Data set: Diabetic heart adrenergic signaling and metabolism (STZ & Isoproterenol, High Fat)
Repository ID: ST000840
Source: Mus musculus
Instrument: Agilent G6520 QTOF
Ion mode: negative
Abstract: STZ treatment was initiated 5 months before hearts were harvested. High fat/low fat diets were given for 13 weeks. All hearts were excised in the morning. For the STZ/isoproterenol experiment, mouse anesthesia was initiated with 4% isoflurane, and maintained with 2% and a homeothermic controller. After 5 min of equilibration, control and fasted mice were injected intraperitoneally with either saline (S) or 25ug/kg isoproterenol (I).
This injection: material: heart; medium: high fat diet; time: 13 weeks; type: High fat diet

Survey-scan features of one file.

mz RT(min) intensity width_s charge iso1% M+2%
818.592 2.86 8.3e2 17 - - -
223.022 2.86 8.1e2 15 - - -
598.200 2.88 3.0e3 17 - - -
640.183 2.88 2.4e3 10 1 35 54
578.324 2.88 1.3e3 12 - - -
465.125 2.88 1.2e3 13 1 44 -
600.213 2.90 2.3e3 17 1 48 -
561.233 2.90 1.2e3 14 - - -
1019.587 2.90 1.0e3 15 - - -
790.326 2.90 9.9e2 9 - - -
1129.486 2.90 9.8e2 10 - - -
548.264 2.90 8.1e2 14 - - -
546.250 2.91 4.6e3 12 1 35 -
329.242 2.91 4.2e3 13 - - -
266.084 2.91 1.7e3 25 - - -
213.123 2.91 1.6e3 12 - - -
271.096 2.91 1.3e3 35 - - -
602.317 2.91 1.2e3 9 - - -
146.025 2.91 1.1e3 85 - - -
790.315 2.91 1.0e3 9 - - -
576.213 2.91 9.1e2 13 - - -
409.267 2.93 2.8e3 12 1 35 -
578.243 2.93 2.7e3 12 - - -
599.220 2.93 2.6e3 70 - - -
606.272 2.93 2.3e3 12 1 35 -
227.197 2.93 1.0e3 28 - - -
562.236 2.93 9.5e2 8 - - -
135.046 2.93 8.3e2 10 - - -
82.028 2.93 8.3e2 28 - - -
1047.533 2.95 3.7e3 9 1 62 -
560.231 2.95 3.6e3 16 - - -
1087.500 2.95 1.2e3 10 1 62 -
214.044 2.96 2.3e3 15 - - -
559.230 2.96 1.7e3 18 - - -
505.299 2.96 1.2e3 6 - - -
122.026 2.96 8.7e2 13 - - -
395.252 2.98 2.9e3 13 1 25 -
289.132 2.98 1.3e3 8 - - -
250.142 2.98 1.2e3 7 - - -
179.176 2.98 1.1e3 9 - - -
475.265 2.98 9.7e2 7 - - -
484.271 2.98 8.4e2 7 - - -
300.194 3.00 1.5e3 7 - - -
1023.532 3.00 1.4e3 9 1 59 -
968.476 3.00 9.9e2 9 - - -
574.207 3.00 8.3e2 14 - - -
241.068 3.01 2.3e3 14 - - -
326.103 3.01 2.3e3 31 - - -
987.565 3.01 2.2e3 10 1 73 54
1028.559 3.01 2.0e3 12 1 61 -
321.203 3.01 1.9e3 9 - - -
498.253 3.01 1.6e3 16 - - -
351.214 3.01 1.1e3 6 - - -
985.559 3.01 9.8e2 9 - - -
646.601 3.01 9.4e2 29 - - -
977.544 3.03 3.6e3 9 1 49 -
1009.564 3.03 9.2e2 5 - - -
158.115 3.03 8.8e2 20 - - -
412.960 3.05 4.2e3 8 1 11 -
381.232 3.05 3.0e3 10 1 23 -
307.189 3.05 2.1e3 9 1 28 -
963.569 3.05 1.7e3 8 1 57 63
458.257 3.05 1.7e3 16 - - -
937.552 3.05 1.6e3 11 - - -
141.014 3.05 1.2e3 80 - - -
305.240 3.05 9.4e2 28 - - -
434.259 3.05 8.3e2 10 - - -
979.559 3.06 3.7e3 11 - - -
381.236 3.06 2.3e3 15 1 30 -
337.199 3.06 2.0e3 9 - - -
520.248 3.06 1.6e3 15 - - -
556.304 3.06 1.2e3 4 - - -
940.565 3.06 8.3e2 11 - - -
722.348 3.06 8.2e2 10 - - -
981.573 3.08 4.5e3 11 1 45 -
957.575 3.08 3.3e3 12 1 57 -
865.486 3.08 3.3e3 10 1 56 -
494.234 3.08 2.8e3 14 1 40 44
534.229 3.08 2.5e3 12 - - -
168.984 3.08 2.0e3 9 - - -
941.577 3.08 1.3e3 12 1 56 -
999.531 3.08 1.1e3 9 1 58 -
953.542 3.10 2.0e3 11 1 55 -
915.566 3.10 1.9e3 10 1 51 -
367.222 3.10 1.9e3 10 - - -
530.292 3.10 1.5e3 35 - - -
938.550 3.10 1.0e3 14 - - -
889.547 3.10 1.0e3 12 1 65 -
450.268 3.11 4.2e3 10 - - -
931.563 3.11 2.0e3 9 1 43 -
943.596 3.11 1.9e3 13 1 63 -
724.365 3.11 1.2e3 12 1 48 -
552.210 3.11 1.1e3 11 1 46 -
455.269 3.11 9.0e2 9 - - -
431.106 3.11 8.4e2 21 - - -
592.358 3.11 8.2e2 10 - - -
933.576 3.13 3.9e3 11 1 53 18
917.582 3.13 3.2e3 10 1 45 21
474.253 3.13 2.9e3 13 1 33 -
506.314 3.13 2.7e3 20 1 33 -
955.558 3.13 2.4e3 13 - - -
483.307 3.13 2.3e3 16 - - -
534.237 3.13 2.0e3 8 - - -
939.564 3.13 1.5e3 13 - - -
289.054 3.13 1.3e3 21 - - -
323.183 3.13 1.2e3 6 - - -
518.260 3.13 1.2e3 20 - - -
958.220 3.13 8.6e2 7 - - -
353.201 3.15 3.6e3 11 1 28 -
709.362 3.15 2.5e3 7 1 41 -
556.281 3.15 1.4e3 13 - - -
841.487 3.16 3.8e3 11 1 61 -
263.110 3.16 2.0e3 55 - - -
945.612 3.16 1.6e3 10 1 61 39
397.220 3.16 1.5e3 10 - - -
562.298 3.16 1.5e3 16 - - -
441.244 3.16 1.1e3 8 - - -
490.317 3.16 8.6e2 19 - - -
309.169 3.18 3.9e3 9 - - -
510.227 3.18 3.8e3 16 1 33 38
279.158 3.18 2.8e3 6 - - -
867.501 3.18 2.4e3 10 1 63 -
554.234 3.18 2.2e3 17 - - -
318.975 3.18 1.7e3 4 - - -
967.589 3.18 8.1e2 14 - - -
983.586 3.20 2.3e3 12 1 53 -
486.288 3.20 1.1e3 12 - - -
168.063 3.21 2.2e3 32 - - -
223.080 3.21 2.0e3 30 - - -
494.314 3.21 1.7e3 15 - - -
60.993 3.21 1.2e3 27 - - -
578.305 3.21 1.0e3 10 - - -
248.968 3.21 1.0e3 29 - - -
444.124 3.21 8.5e2 59 - - -
287.155 3.23 4.3e3 40 1 20 -
349.199 3.23 2.0e3 9 - - -
541.259 3.23 1.6e3 19 1 48 -
271.101 3.23 1.3e3 9 - - -
596.216 3.23 1.3e3 9 - - -
213.120 3.25 2.9e3 44 - - -
289.135 3.25 1.9e3 44 - - -
767.486 3.26 2.1e3 11 - - -
817.619 3.26 1.9e3 55 - - -
844.509 3.26 1.7e3 15 - - -
582.363 3.26 1.6e3 34 - - -
600.223 3.26 1.6e3 22 - - -
278.050 3.26 1.2e3 6 - - -
465.124 3.26 1.0e3 6 - - -
569.243 3.28 1.6e3 11 - - -
268.978 3.29 2.9e3 9 - - -
445.360 3.29 2.6e3 33 - - -
479.168 3.29 1.0e3 12 - - -
843.501 3.31 2.8e3 14 - - -
768.482 3.31 1.3e3 14 - - -
383.136 3.33 2.3e3 10 - - -
869.519 3.33 1.3e3 19 - - -
143.039 3.33 1.2e3 31 - - -
446.340 3.34 1.3e3 7 - - -
806.487 3.34 1.0e3 13 1 68 -
269.048 3.34 1.0e3 27 - - -
846.572 3.34 8.5e2 4 - - -
303.211 3.34 8.2e2 10 - - -
862.534 3.36 1.4e3 15 - - -
558.312 3.36 1.2e3 13 1 38 -
578.310 3.36 1.1e3 11 - - -
197.024 3.36 1.0e3 16 - - -
59.013 3.38 4.4e3 133 - - -
602.310 3.38 1.1e3 38 - - -
369.119 3.39 2.9e3 12 1 26 40
278.048 3.39 1.8e3 8 - - -
888.522 3.39 1.6e3 7 - - -
555.226 3.39 1.2e3 13 - - -
508.332 3.39 8.1e2 14 - - -
271.100 3.41 1.3e3 17 - - -
176.041 3.41 1.2e3 56 - - -
812.500 3.41 1.1e3 45 - - -
280.047 3.41 1.1e3 18 - - -
434.230 3.43 1.2e3 8 - - -
465.131 3.43 1.2e3 13 - - -
208.066 3.43 9.5e2 67 - - -
637.200 3.43 9.3e2 28 - - -
991.936 3.43 8.1e2 49 - - -
247.045 3.44 9.6e2 11 - - -
672.548 3.44 8.7e2 14 - - -
177.038 3.44 8.6e2 30 - - -
258.070 3.46 3.6e3 51 - - -
337.179 3.46 1.3e3 15 - - -
92.926 3.46 1.2e3 36 - - -
223.090 3.46 1.0e3 5 - - -
544.304 3.46 9.1e2 30 - - -
641.542 3.46 8.1e2 37 - - -
914.541 3.48 1.0e3 24 1 56 -
109.039 3.48 1.0e3 38 - - -
399.246 3.49 3.0e3 12 1 37 -
554.328 3.49 1.3e3 19 - - -
492.337 3.49 1.2e3 14 - - -
836.530 3.49 9.6e2 27 - - -
578.321 3.49 8.8e2 19 - - -
243.064 3.51 2.9e3 28 - - -
912.556 3.51 1.8e3 20 1 51 -
283.025 3.51 1.3e3 27 - - -
110.032 3.53 2.6e3 39 - - -
363.231 3.53 2.1e3 4 - - -
845.524 3.53 1.7e3 22 - - -
275.162 3.53 1.5e3 14 - - -
260.067 3.53 1.5e3 43 - - -
355.106 3.53 9.8e2 11 - - -
247.042 3.53 8.2e2 18 - - -
323.160 3.54 2.3e3 10 - - -
309.145 3.54 1.7e3 9 - - -
278.051 3.54 1.6e3 21 - - -
410.228 3.54 1.2e3 18 - - -
642.543 3.54 1.0e3 73 1 53 -
151.058 3.56 1.8e3 24 - - -
353.263 3.58 2.4e3 9 1 37 -
620.587 3.58 1.3e3 62 1 47 -
170.076 3.58 1.1e3 20 - - -
872.553 3.58 9.6e2 44 - - -
680.604 3.58 8.4e2 43 - - -
157.033 3.59 4.0e3 26 - - -
112.050 3.59 1.2e3 43 - - -
315.131 3.59 9.5e2 11 - - -
646.597 3.59 9.2e2 28 1 40 -
215.159 3.59 9.1e2 15 - - -
406.151 3.61 2.5e3 75 - - -
822.530 3.61 2.1e3 21 - - -
479.169 3.61 1.1e3 27 1 43 -
838.512 3.63 2.7e3 54 - - -
497.390 3.63 1.2e3 14 - - -
818.574 3.63 9.9e2 14 - - -
937.989 3.63 9.0e2 87 - - -
556.312 3.63 8.4e2 21 - - -
862.543 3.64 2.4e3 30 1 56 -
309.149 3.64 1.7e3 7 - - -
351.246 3.64 1.6e3 11 - - -
410.140 3.64 1.3e3 35 - - -
176.042 3.64 1.3e3 25 - - -
465.138 3.64 9.8e2 5 - - -
132.090 3.64 9.8e2 29 - - -
385.302 3.66 2.1e3 14 - - -
283.130 3.66 1.4e3 14 - - -
383.289 3.66 1.3e3 9 - - -
359.113 3.66 8.8e2 42 - - -
114.029 3.68 1.9e3 33 - - -
360.215 3.68 1.1e3 10 - - -
775.530 3.69 1.2e3 19 - - -
209.080 3.71 1.9e3 15 - - -
393.247 3.71 1.2e3 16 - - -
875.546 3.71 9.5e2 22 - - -
530.294 3.71 8.8e2 21 - - -
736.509 3.71 8.5e2 15 - - -
817.503 3.73 2.0e3 21 - - -
249.181 3.73 1.4e3 14 - - -
271.099 3.73 1.1e3 16 - - -
1122.006 3.73 8.9e2 15 - - -
788.501 3.73 8.2e2 21 - - -
387.314 3.74 1.2e3 18 - - -
253.088 3.74 9.3e2 26 - - -
735.392 3.74 8.1e2 6 - - -
733.384 3.76 1.3e3 16 1 60 -
818.519 3.76 9.9e2 7 - - -
310.145 3.78 2.9e3 40 - - -
892.547 3.78 1.9e3 49 1 28 -
411.226 3.78 1.8e3 17 - - -
413.254 3.78 1.3e3 10 - - -
409.229 3.81 3.0e3 16 - - -
361.302 3.81 2.6e3 20 - - -
175.146 3.81 1.9e3 18 - - -
828.536 3.81 1.2e3 23 - - -
1162.813 3.81 1.1e3 16 - - -
121.100 3.81 9.1e2 17 - - -
161.129 3.81 8.8e2 16 - - -
191.177 3.83 3.6e3 18 1 15 -
860.529 3.83 2.1e3 30 1 64 -
135.115 3.83 1.9e3 18 - - -
924.476 3.83 1.7e3 29 - - -
219.134 3.83 1.4e3 17 - - -
681.476 3.83 1.3e3 12 1 59 -
850.501 3.83 1.3e3 16 - - -
153.088 3.83 1.1e3 19 - - -
215.163 3.83 1.1e3 13 - - -
511.317 3.84 3.9e3 20 1 34 23
743.464 3.84 1.9e3 31 - - -
349.210 3.84 1.8e3 15 - - -
389.222 3.84 1.8e3 17 - - -
900.559 3.84 1.5e3 29 - - -
193.119 3.84 1.4e3 19 - - -
923.479 3.84 9.8e2 23 - - -
212.085 3.84 9.6e2 30 - - -
387.198 3.86 3.5e3 12 - - -
229.192 3.86 2.5e3 18 - - -
369.236 3.86 2.3e3 24 - - -
677.445 3.86 1.7e3 11 1 46 -
679.459 3.86 1.5e3 11 1 42 -
422.228 3.86 1.3e3 10 - - -
846.584 3.86 1.0e3 22 - - -
657.471 3.88 1.2e3 9 - - -
95.012 3.88 9.9e2 42 - - -
829.535 3.88 9.5e2 18 - - -
1161.807 3.89 2.2e3 17 - - -
653.444 3.89 2.1e3 12 1 45 -
407.249 3.89 1.6e3 22 - - -
874.546 3.89 1.6e3 37 - - -
410.233 3.89 9.9e2 11 - - -
709.385 3.89 9.5e2 14 - - -
631.460 3.91 2.4e3 12 1 45 -
85.028 3.91 2.0e3 65 - - -
295.133 3.91 1.8e3 18 - - -
443.134 3.91 1.4e3 9 - - -
149.129 3.91 9.2e2 16 - - -
959.619 3.91 8.8e2 20 - - -
655.457 3.92 1.5e3 13 - - -
397.227 3.92 9.7e2 4 - - -
991.934 3.92 8.9e2 18 - - -
163.146 3.92 8.9e2 10 - - -
776.519 3.92 8.8e2 8 - - -
815.524 3.94 2.6e3 46 - - -
177.161 3.94 2.1e3 25 - - -
633.474 3.94 1.7e3 12 1 51 -
299.251 3.94 1.4e3 7 - - -
946.615 3.94 1.4e3 21 - - -
231.208 3.96 3.5e3 19 - - -
629.445 3.96 2.0e3 15 - - -
635.492 3.96 1.2e3 8 - - -
736.508 3.96 1.1e3 15 - - -
361.001 3.96 9.4e2 14 - - -
922.474 3.97 1.6e3 34 - - -
101.022 3.97 9.1e2 30 - - -
363.315 3.99 3.2e3 19 1 36 -
821.520 3.99 3.2e3 52 - - -
260.242 3.99 2.4e3 16 - - -
481.295 3.99 1.4e3 10 - - -
198.071 3.99 1.2e3 16 - - -
362.211 3.99 1.0e3 10 - - -
485.302 4.01 4.6e3 19 1 35 -
1138.818 4.01 2.2e3 18 1 53 -
945.617 4.01 2.0e3 34 - - -
849.496 4.01 1.6e3 60 - - -
493.323 4.01 1.5e3 11 - - -
297.142 4.01 1.4e3 9 - - -
174.027 4.01 1.1e3 6 - - -
630.449 4.01 1.1e3 10 - - -
1107.760 4.01 9.9e2 10 - - -
747.499 4.01 9.9e2 17 - - -
1115.827 4.01 8.7e2 9 - - -
323.288 4.02 4.7e3 20 1 29 -
487.316 4.02 2.0e3 20 - - -
683.580 4.02 1.2e3 37 - - -
828.527 4.02 9.3e2 8 - - -
347.245 4.02 8.8e2 8 - - -
814.520 4.04 4.7e3 47 - - -
607.460 4.04 3.8e3 16 1 52 -
1136.802 4.04 3.0e3 18 1 52 -
609.474 4.04 2.2e3 14 - - -
342.208 4.04 2.2e3 19 - - -
156.061 4.04 1.0e3 14 - - -
613.504 4.04 9.0e2 12 - - -
807.974 4.06 1.2e3 10 - - -
820.536 4.06 1.0e3 8 - - -
1186.718 4.06 9.0e2 18 - - -
605.444 4.07 2.2e3 17 1 49 -
807.982 4.07 1.2e3 14 - - -
489.333 4.07 1.2e3 18 - - -
493.318 4.09 1.7e3 20 - - -
611.492 4.09 1.5e3 12 - - -
291.229 4.11 3.2e3 15 - - -
319.001 4.11 1.7e3 32 - - -
174.028 4.11 1.6e3 16 - - -
379.239 4.12 3.5e3 19 - - -
369.113 4.12 1.8e3 25 - - -
804.533 4.12 1.7e3 23 - - -
71.013 4.12 1.3e3 21 - - -
311.166 4.12 1.3e3 7 - - -
219.041 4.12 1.2e3 20 - - -
800.524 4.12 1.2e3 17 - - -
748.516 4.14 4.2e3 28 1 52 -
587.490 4.14 2.5e3 13 - - -
592.355 4.14 2.4e3 23 - - -
1039.851 4.14 1.6e3 18 - - -
601.450 4.14 1.5e3 8 - - -
687.402 4.14 1.4e3 22 - - -
463.317 4.16 4.1e3 17 1 39 -
743.474 4.16 4.0e3 25 1 54 -
420.303 4.16 3.1e3 20 - - -
263.233 4.16 2.7e3 16 - - -
1068.840 4.16 2.6e3 17 1 57 -
143.033 4.16 1.9e3 46 - - -
599.435 4.16 1.7e3 14 - - -
717.472 4.16 1.6e3 14 - - -
500.273 4.16 1.2e3 20 - - -
744.491 4.17 1.9e3 19 - - -
716.507 4.17 1.4e3 12 - - -
724.514 4.17 1.2e3 27 - - -
750.528 4.19 1.9e3 22 - - -
481.300 4.19 1.5e3 12 - - -
216.032 4.21 4.7e3 57 - - -
161.042 4.21 2.4e3 30 - - -
817.541 4.21 2.0e3 18 - - -
592.856 4.21 1.7e3 28 2 87 -
318.215 4.21 1.7e3 10 - - -
